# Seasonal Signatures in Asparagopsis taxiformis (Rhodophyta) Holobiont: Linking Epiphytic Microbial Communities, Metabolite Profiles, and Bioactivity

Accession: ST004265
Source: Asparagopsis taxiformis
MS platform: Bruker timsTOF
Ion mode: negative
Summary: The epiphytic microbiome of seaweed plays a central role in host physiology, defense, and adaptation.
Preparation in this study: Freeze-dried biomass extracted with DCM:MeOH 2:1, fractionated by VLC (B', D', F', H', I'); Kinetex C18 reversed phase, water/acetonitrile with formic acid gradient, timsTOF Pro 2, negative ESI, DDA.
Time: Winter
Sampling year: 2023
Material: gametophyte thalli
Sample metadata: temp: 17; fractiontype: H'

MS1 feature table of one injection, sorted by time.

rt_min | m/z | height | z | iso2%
0.52 | 422.6471 | 1.8e4 | - | -
0.52 | 298.8363 | 1.7e4 | - | -
0.52 | 322.9888 | 1.7e4 | - | -
0.52 | 238.8849 | 1.3e4 | - | -
0.52 | 274.7516 | 1.3e4 | - | -
0.52 | 256.8257 | 1.3e4 | - | -
0.52 | 300.8344 | 1.3e4 | - | -
0.52 | 252.8002 | 1.2e4 | - | -
0.52 | 270.9463 | 1.2e4 | - | -
0.52 | 272.9444 | 1.1e4 | - | -
0.52 | 326.8336 | 1.0e4 | - | -
0.52 | 174.8809 | 1.0e4 | - | -
0.52 | 216.0880 | 1.0e4 | - | -
0.52 | 148.9462 | 1.0e4 | - | -
0.52 | 243.0623 | 1.0e4 | - | -
0.52 | 222.9834 | 9.8e3 | - | -
0.52 | 162.9033 | 9.4e3 | - | -
0.52 | 118.9541 | 9.3e3 | - | -
0.52 | 426.6361 | 8.8e3 | - | -
0.52 | 348.7354 | 8.7e3 | - | -
0.52 | 254.8464 | 8.6e3 | - | -
0.52 | 346.7763 | 8.4e3 | - | -
0.52 | 296.8381 | 8.3e3 | - | -
0.52 | 412.7138 | 8.2e3 | - | -
0.52 | 298.9415 | 8.1e3 | - | -
0.52 | 300.9392 | 7.8e3 | - | -
0.52 | 176.9005 | 7.8e3 | - | -
0.52 | 222.8178 | 7.8e3 | - | -
0.52 | 300.7881 | 7.4e3 | - | -
0.52 | 350.7523 | 7.3e3 | - | -
0.52 | 348.7546 | 7.3e3 | - | -
0.52 | 414.7125 | 7.1e3 | - | -
0.52 | 121.0295 | 7.1e3 | - | -
0.52 | 112.9859 | 6.7e3 | - | -
0.52 | 258.8238 | 6.6e3 | - | -
0.52 | 254.7984 | 6.3e3 | - | -
0.52 | 174.9025 | 6.2e3 | - | -
0.52 | 201.0043 | 6.1e3 | - | -
0.52 | 300.8032 | 6.1e3 | - | -
0.52 | 304.8069 | 5.6e3 | - | -
0.52 | 324.8358 | 5.4e3 | - | -
0.52 | 185.0076 | 5.4e3 | - | -
0.52 | 103.0036 | 4.8e3 | - | -
0.52 | 181.0100 | 4.5e3 | - | -
0.52 | 360.7332 | 4.5e3 | - | -
0.52 | 302.7872 | 4.1e3 | - | -
0.52 | 302.8116 | 4.0e3 | - | -
0.54 | 344.7442 | 1.2e4 | - | -
0.54 | 142.9172 | 1.2e4 | - | -
0.54 | 346.7387 | 9.9e3 | - | -
0.54 | 140.9193 | 9.8e3 | - | -
0.54 | 372.8230 | 7.8e3 | - | -
0.54 | 228.8330 | 4.3e3 | - | -
0.54 | 224.8156 | 4.0e3 | - | -
0.58 | 126.9050 | 1.8e6 | - | -
0.58 | 380.7143 | 1.6e5 | - | -
0.58 | 228.8135 | 9.3e4 | - | -
0.58 | 230.8113 | 9.2e4 | - | -
0.58 | 332.7206 | 2.0e4 | - | -
0.58 | 330.7217 | 1.1e4 | - | -
0.58 | 211.8827 | 1.0e4 | - | -
0.58 | 208.9083 | 8.7e3 | - | -
0.58 | 247.9794 | 4.8e3 | - | -
0.58 | 390.6977 | 4.3e3 | - | -
0.58 | 392.6955 | 4.3e3 | - | -
0.61 | 236.9082 | 8.6e3 | - | -
0.61 | 238.9062 | 7.0e3 | - | -
0.61 | 166.8978 | 5.8e3 | - | -
0.61 | 299.0067 | 5.1e3 | - | -
0.61 | 254.8182 | 4.4e3 | - | -
0.63 | 174.9926 | 3.4e4 | - | -
0.63 | 201.0257 | 3.0e4 | 1 | 13
0.63 | 132.9821 | 7.2e3 | - | -
0.66 | 217.0033 | 1.6e5 | 1 | 2
0.66 | 390.6624 | 9.8e3 | - | -
0.66 | 202.9877 | 9.2e3 | - | -
0.66 | 392.6607 | 6.3e3 | - | -
0.66 | 173.0134 | 6.2e3 | - | -
0.66 | 374.9924 | 5.7e3 | - | -
0.66 | 388.6637 | 5.6e3 | - | -
0.69 | 276.7997 | 1.8e5 | - | -
0.69 | 200.8382 | 1.2e4 | - | -
0.69 | 202.8360 | 5.7e3 | - | -
0.72 | 337.7405 | 1.1e4 | - | -
0.72 | 198.8402 | 6.3e3 | - | -
0.74 | 170.9437 | 1.0e4 | - | -
0.76 | 168.9466 | 1.4e4 | - | -
0.79 | 188.9057 | 1.4e4 | - | -
0.79 | 439.6477 | 5.5e3 | - | -
0.81 | 212.8961 | 7.9e3 | - | -
0.83 | 214.8939 | 1.1e4 | - | -
0.85 | 436.6493 | 1.5e4 | - | -
0.87 | 438.6499 | 8.5e4 | - | -
0.87 | 271.8444 | 5.7e3 | - | -
0.88 | 435.6527 | 4.9e3 | - | -
0.90 | 440.6453 | 3.1e4 | 1 | 15
0.94 | 258.8438 | 6.6e3 | - | -
1.01 | 563.5544 | 8.5e3 | - | -
1.95 | 448.6489 | 8.6e3 | - | -
2.12 | 531.6299 | 4.8e3 | - | -
2.64 | 444.6436 | 7.3e3 | - | -
2.71 | 426.6940 | 8.2e3 | - | -
2.73 | 446.6409 | 3.9e3 | - | -
2.97 | 226.8306 | 1.8e4 | - | -
3.10 | 312.8234 | 2.7e4 | - | -
3.38 | 380.7145 | 1.7e5 | - | -
3.42 | 244.9320 | 4.4e3 | - | -
4.02 | 141.0171 | 4.5e3 | - | -
4.05 | 372.8233 | 6.5e3 | - | -
4.07 | 394.8517 | 4.1e3 | - | -
4.11 | 222.9153 | 6.0e3 | - | -
4.41 | 328.8801 | 4.2e3 | - | -
4.62 | 304.9322 | 4.9e3 | - | -
4.76 | 334.8968 | 4.6e3 | - | -
4.79 | 242.1765 | 6.2e3 | - | -
4.97 | 320.7594 | 4.0e3 | - | -
4.99 | 430.8287 | 6.7e4 | 1 | -
4.99 | 580.6104 | 5.8e3 | - | -
4.99 | 582.6087 | 5.3e3 | - | -
5.05 | 458.6731 | 5.1e3 | - | -
5.06 | 181.1347 | 1.9e5 | 1 | 1
5.06 | 402.8332 | 8.9e3 | - | -
5.12 | 460.6349 | 7.1e3 | - | -
5.12 | 462.6328 | 4.4e3 | - | -
5.14 | 458.6369 | 5.1e3 | - | -
5.16 | 504.6617 | 6.6e3 | - | -
5.16 | 238.8851 | 6.3e3 | - | -
5.16 | 506.6592 | 6.0e3 | - | -
5.19 | 414.7238 | 5.6e4 | 1 | 50
5.19 | 418.7191 | 5.0e3 | - | -
5.19 | 158.9492 | 4.3e3 | - | -
5.19 | 254.7498 | 4.3e3 | - | -
5.21 | 412.7259 | 4.9e4 | 1 | -
5.21 | 410.7280 | 1.5e4 | - | -
5.21 | 252.7520 | 1.1e4 | - | -
5.21 | 250.7538 | 1.1e4 | - | -
5.21 | 248.7562 | 3.9e3 | - | -
5.25 | 269.1148 | 3.9e3 | - | -
5.30 | 458.6737 | 5.8e3 | - | -
5.30 | 504.5768 | 5.2e3 | - | -
5.30 | 502.5789 | 4.9e3 | - | -
5.30 | 460.6717 | 4.1e3 | - | -
5.32 | 333.1463 | 6.4e3 | - | -
5.34 | 328.7233 | 5.0e3 | - | -
5.34 | 315.1355 | 5.0e3 | - | -
5.34 | 326.7257 | 4.6e3 | - | -
5.34 | 161.1005 | 4.5e3 | - | -
5.34 | 162.8410 | 4.3e3 | - | -
5.37 | 448.6446 | 4.1e4 | 1 | 86
5.37 | 239.0780 | 3.0e4 | 1 | 8
5.37 | 446.6467 | 2.5e4 | - | -
5.37 | 452.6404 | 1.3e4 | - | -
5.37 | 508.6893 | 8.7e3 | - | -
5.37 | 160.8433 | 8.3e3 | - | -
5.37 | 372.6730 | 6.1e3 | - | -
5.37 | 158.8453 | 4.6e3 | - | -
5.37 | 221.0673 | 4.6e3 | - | -
5.37 | 370.6751 | 4.2e3 | - | -
5.37 | 374.6708 | 4.1e3 | - | -
5.39 | 444.6484 | 6.4e3 | - | -
5.39 | 506.6911 | 6.2e3 | - | -
5.39 | 510.6870 | 5.6e3 | - | -
5.43 | 418.1999 | 6.4e4 | 1 | 4
5.43 | 440.1817 | 6.0e3 | - | -
5.45 | 157.1236 | 1.5e4 | 1 | -
5.48 | 236.1059 | 3.5e4 | 1 | -
5.48 | 315.1583 | 4.8e3 | - | -
5.50 | 293.1763 | 1.0e5 | 1 | 2
5.50 | 221.1549 | 2.0e4 | 1 | -
5.50 | 220.1475 | 4.0e3 | - | -
5.56 | 309.1713 | 5.2e3 | - | -
5.57 | 277.1814 | 1.8e4 | 1 | -
5.59 | 188.9396 | 1.2e4 | - | -
5.59 | 500.6847 | 8.6e3 | - | -
5.59 | 502.6824 | 6.5e3 | - | -
5.59 | 498.6862 | 6.4e3 | - | -
5.63 | 221.0853 | 4.0e3 | - | -
5.64 | 482.7405 | 7.1e3 | - | -
5.64 | 480.7428 | 6.8e3 | - | -
5.71 | 444.6398 | 6.0e3 | - | -
5.77 | 540.5802 | 6.1e4 | - | -
5.77 | 538.5823 | 4.1e4 | - | -
5.77 | 542.5782 | 3.6e4 | - | -
5.77 | 536.5846 | 1.2e4 | - | -
5.77 | 544.5765 | 9.5e3 | - | -
5.79 | 528.6792 | 5.3e3 | - | -
5.83 | 431.0475 | 4.9e3 | - | -
5.84 | 373.9432 | 7.8e3 | - | -
5.84 | 228.9322 | 6.6e3 | - | -
5.84 | 206.9502 | 5.9e3 | - | -
5.86 | 375.9412 | 4.4e3 | - | -
5.89 | 294.9044 | 4.1e3 | - | -
5.91 | 287.8340 | 1.3e4 | - | -
5.91 | 539.5948 | 7.5e3 | - | -
5.91 | 541.5930 | 7.2e3 | - | -
5.91 | 285.8360 | 7.1e3 | - | -
5.91 | 289.8317 | 6.4e3 | - | -
5.93 | 578.5943 | 1.2e4 | - | -
5.93 | 580.5924 | 1.2e4 | - | -
5.93 | 576.5965 | 6.5e3 | - | -
5.93 | 582.5904 | 5.4e3 | - | -
6.02 | 610.6006 | 7.1e3 | 1 | 102
6.02 | 608.6008 | 4.2e3 | 1 | -
6.02 | 614.5981 | 4.0e3 | - | -
6.04 | 543.7829 | 8.7e3 | - | -
6.04 | 171.1390 | 7.4e3 | - | -
6.05 | 544.7826 | 8.6e3 | 2 | -
6.05 | 545.7813 | 4.1e3 | - | -
6.07 | 574.5411 | 5.6e3 | - | -
6.07 | 658.5887 | 4.7e3 | - | -
6.09 | 618.6666 | 5.3e3 | - | -
6.09 | 576.5396 | 3.9e3 | - | -
6.11 | 103.0037 | 4.0e3 | - | -
6.11 | 620.6641 | 4.0e3 | - | -
6.15 | 277.1813 | 1.9e5 | 1 | 2
6.22 | 460.6715 | 5.5e3 | - | -
6.22 | 122.9676 | 5.0e3 | - | -
6.22 | 458.6735 | 4.1e3 | - | -
6.22 | 572.5032 | 4.1e3 | - | -
6.22 | 462.6693 | 3.9e3 | - | -
6.24 | 206.1553 | 5.3e3 | - | -
6.27 | 259.1919 | 1.4e4 | - | -
6.27 | 313.1579 | 5.7e3 | - | -
6.29 | 235.1218 | 1.9e4 | 1 | -
6.29 | 221.1550 | 1.4e4 | 1 | -
6.29 | 292.1922 | 5.1e3 | - | -
6.31 | 269.2126 | 4.5e3 | - | -
6.33 | 712.5140 | 1.0e4 | - | -
6.33 | 710.5158 | 7.4e3 | - | -
6.33 | 714.5124 | 7.4e3 | - | -
6.33 | 522.5503 | 7.1e3 | - | -
6.33 | 524.5488 | 5.4e3 | - | -
6.33 | 456.6402 | 4.2e3 | - | -
6.35 | 223.0286 | 1.1e4 | - | -
6.35 | 239.0600 | 4.1e3 | - | -
6.38 | 232.0444 | 5.6e3 | - | -
6.42 | 742.5247 | 5.8e3 | - | -
6.42 | 740.5267 | 4.4e3 | - | -
6.42 | 744.5232 | 4.2e3 | - | -
6.50 | 276.7996 | 5.6e3 | - | -
6.57 | 662.6157 | 1.1e4 | - | -
6.57 | 664.6134 | 9.2e3 | - | -
6.57 | 660.6179 | 5.2e3 | - | -
6.57 | 666.6113 | 4.2e3 | - | -
6.65 | 445.1868 | 7.4e4 | 1 | 5
6.65 | 265.1084 | 1.2e4 | 1 | -
6.65 | 145.0506 | 8.0e3 | - | -
6.65 | 425.1581 | 5.8e3 | - | -
6.65 | 771.3383 | 5.7e3 | - | -
6.65 | 431.1709 | 4.3e3 | - | -
6.65 | 115.0400 | 4.0e3 | - | -
6.67 | 297.1534 | 1.9e4 | 1 | -
6.69 | 265.1481 | 5.4e4 | 1 | 5
6.75 | 760.4139 | 3.9e3 | - | -
6.76 | 291.2002 | 1.2e4 | 1 | -
6.76 | 174.8410 | 7.1e3 | - | -
6.76 | 170.8450 | 6.2e3 | - | -
6.78 | 172.8432 | 1.4e4 | - | -
6.80 | 269.2129 | 1.1e4 | 1 | -
6.82 | 269.1333 | 1.5e4 | 2 | -
6.82 | 211.1345 | 4.2e3 | - | -
6.88 | 594.9641 | 4.6e3 | - | -
6.90 | 247.1705 | 1.1e4 | 1 | -
6.90 | 559.0686 | 4.1e3 | - | -
6.92 | 311.1689 | 4.8e4 | 1 | 5
6.92 | 485.2759 | 4.4e3 | - | -
6.94 | 293.2125 | 5.7e3 | - | -
6.98 | 309.1742 | 2.1e4 | 1 | -
7.00 | 297.2440 | 1.1e4 | 1 | -
7.02 | 199.1705 | 4.6e4 | 1 | -
7.02 | 555.2848 | 2.0e4 | 1 | -
7.02 | 305.2160 | 7.6e3 | 1 | -
7.02 | 241.9480 | 6.9e3 | - | -
7.04 | 337.9840 | 2.8e4 | 2 | -
7.04 | 338.9826 | 2.4e4 | 2 | -
7.04 | 336.9855 | 1.3e4 | 2 | -
7.04 | 339.9810 | 1.1e4 | 2 | -
7.04 | 344.8283 | 9.2e3 | - | -
7.04 | 700.9524 | 7.0e3 | - | -
7.04 | 599.0140 | 6.2e3 | - | -
7.04 | 595.0194 | 4.3e3 | - | -
7.04 | 419.1071 | 4.2e3 | - | -
7.04 | 640.9976 | 3.9e3 | - | -
7.06 | 565.0349 | 1.2e4 | - | -
7.06 | 563.0379 | 7.3e3 | - | -
7.06 | 698.9551 | 7.2e3 | - | -
7.06 | 567.0324 | 6.6e3 | - | -
7.06 | 597.0164 | 6.6e3 | - | -
7.11 | 470.7254 | 2.4e4 | 1 | -
7.11 | 287.2232 | 1.3e4 | - | -
7.11 | 353.2008 | 1.2e4 | 1 | -
7.17 | 325.1850 | 5.6e4 | 1 | 5
7.17 | 397.2269 | 6.2e3 | - | -
7.18 | 487.2918 | 4.1e3 | - | -
7.21 | 293.1792 | 2.5e4 | 1 | -
7.23 | 421.2268 | 5.0e4 | 1 | 6
7.27 | 249.1862 | 8.6e3 | - | -
7.28 | 295.2283 | 8.0e3 | 1 | -
7.32 | 561.0842 | 5.7e3 | - | -
7.33 | 299.2597 | 5.1e3 | - | -
7.33 | 319.2301 | 4.1e3 | - | -
7.39 | 653.3756 | 4.5e3 | - | -
7.41 | 339.2005 | 3.7e4 | 1 | 5
7.41 | 225.1863 | 5.9e3 | - | -
7.48 | 595.0454 | 2.7e4 | 1 | 68
7.48 | 599.0398 | 6.5e3 | - | -
7.50 | 213.1863 | 3.0e4 | 1 | -
7.50 | 593.0479 | 1.5e4 | 1 | -
7.50 | 337.2060 | 1.2e4 | - | -
7.50 | 537.3077 | 5.4e3 | 1 | -
7.50 | 343.2498 | 4.5e3 | - | -
7.52 | 597.3288 | 4.8e3 | 1 | -
7.54 | 549.3289 | 6.9e3 | - | -
7.56 | 719.3685 | 4.3e3 | - | -
7.58 | 384.1502 | 5.2e3 | - | -
7.60 | 569.6225 | 1.7e4 | - | -
7.60 | 297.2441 | 1.1e4 | 1 | -
7.63 | 275.2024 | 1.0e4 | 1 | -
7.63 | 381.2319 | 6.9e3 | - | -
7.63 | 313.2387 | 5.5e3 | - | -
7.65 | 473.2831 | 1.7e4 | 1 | -
7.69 | 251.2021 | 4.0e4 | 1 | -
7.75 | 299.2022 | 1.2e5 | 1 | 3
7.75 | 623.4175 | 9.0e3 | 1 | -
7.75 | 321.2110 | 4.9e3 | - | -
7.77 | 368.3172 | 6.1e3 | - | -
7.80 | 289.0100 | 5.0e3 | - | -
7.84 | 592.0455 | 9.1e3 | 1 | 64
7.84 | 590.0482 | 6.1e3 | - | -
7.86 | 239.2021 | 1.3e4 | 1 | -
7.88 | 233.1553 | 1.6e4 | 1 | -
7.88 | 391.2497 | 4.6e3 | - | -
7.90 | 255.2333 | 4.6e4 | 1 | -
7.90 | 694.9352 | 1.2e4 | 1 | 67
7.90 | 692.9381 | 8.9e3 | 1 | -
7.90 | 394.3330 | 4.3e3 | - | -
7.90 | 419.2808 | 4.2e3 | 1 | -
7.90 | 690.9404 | 4.0e3 | - | -
7.95 | 545.0887 | 6.2e3 | - | -
7.97 | 301.2176 | 1.7e5 | 1 | 2
7.97 | 257.2278 | 7.8e3 | - | -
7.97 | 507.3154 | 5.8e3 | - | -
7.97 | 601.0289 | 5.7e3 | - | -
7.97 | 599.0313 | 5.1e3 | - | -
7.97 | 543.0926 | 4.6e3 | - | -
7.97 | 740.9226 | 4.2e3 | - | -
7.99 | 227.2018 | 1.5e6 | 1 | 1
7.99 | 447.2755 | 1.2e4 | - | -
7.99 | 557.4971 | 7.5e3 | 1 | -
8.02 | 491.3228 | 8.2e4 | 1 | 6
8.02 | 551.3439 | 7.6e4 | 1 | 7
8.02 | 537.3281 | 1.1e4 | - | -
8.02 | 513.3046 | 9.9e3 | - | -
8.02 | 527.2992 | 8.3e3 | 1 | -
8.02 | 459.3150 | 7.3e3 | 1 | -
8.02 | 619.2357 | 4.4e3 | - | -
8.05 | 579.0503 | 2.0e4 | - | -
8.05 | 581.0471 | 1.3e4 | - | -
8.05 | 577.0532 | 1.2e4 | - | -
8.07 | 411.1405 | 4.7e3 | - | -
8.09 | 277.2178 | 5.2e4 | 1 | -
8.11 | 732.9783 | 6.1e3 | - | -
8.11 | 250.1454 | 5.8e3 | - | -
8.17 | 449.2224 | 1.7e4 | 2 | -
8.17 | 461.3309 | 1.1e4 | 1 | -
8.19 | 517.3389 | 4.5e3 | - | -
8.19 | 577.3599 | 4.2e3 | - | -
8.21 | 597.0165 | 2.0e4 | 1 | 80
8.21 | 595.0189 | 9.7e3 | - | -
8.21 | 601.0104 | 8.0e3 | - | -
8.23 | 666.0605 | 6.6e3 | 1 | -
8.25 | 253.2176 | 8.6e5 | 1 | 2
8.25 | 583.5131 | 8.5e3 | 1 | -
8.25 | 493.2996 | 4.8e3 | - | -
8.27 | 205.1599 | 2.0e5 | 1 | -
8.27 | 604.3710 | 5.8e3 | - | -
8.27 | 311.2595 | 4.4e3 | - | -
8.32 | 635.2276 | 2.9e4 | 1 | -
8.36 | 291.1971 | 1.5e4 | - | -
8.36 | 456.2299 | 1.4e4 | 2 | -
8.39 | 281.2491 | 1.2e4 | 1 | -
8.43 | 303.2335 | 2.1e5 | 1 | 3
8.43 | 495.3158 | 4.5e3 | - | -
8.45 | 475.3464 | 7.4e3 | - | -
8.47 | 241.2176 | 2.9e5 | 1 | 2
8.47 | 571.5130 | 5.1e3 | 1 | -
8.49 | 734.9941 | 7.8e3 | - | -
8.49 | 736.9915 | 5.4e3 | - | -
8.49 | 722.9136 | 5.3e3 | - | -
8.49 | 724.9110 | 4.9e3 | - | -
8.49 | 732.9968 | 4.4e3 | - | -
8.52 | 768.9551 | 3.0e4 | 1 | 83
8.52 | 353.3066 | 2.9e4 | 1 | -
8.52 | 463.2892 | 2.6e4 | 1 | -
8.52 | 414.9067 | 2.0e4 | 1 | -
8.52 | 766.9573 | 1.5e4 | - | -
8.52 | 772.9495 | 1.1e4 | - | -
8.52 | 289.1814 | 4.5e3 | - | -
8.55 | 279.2334 | 2.3e5 | 1 | -
8.55 | 477.3049 | 1.7e4 | - | -
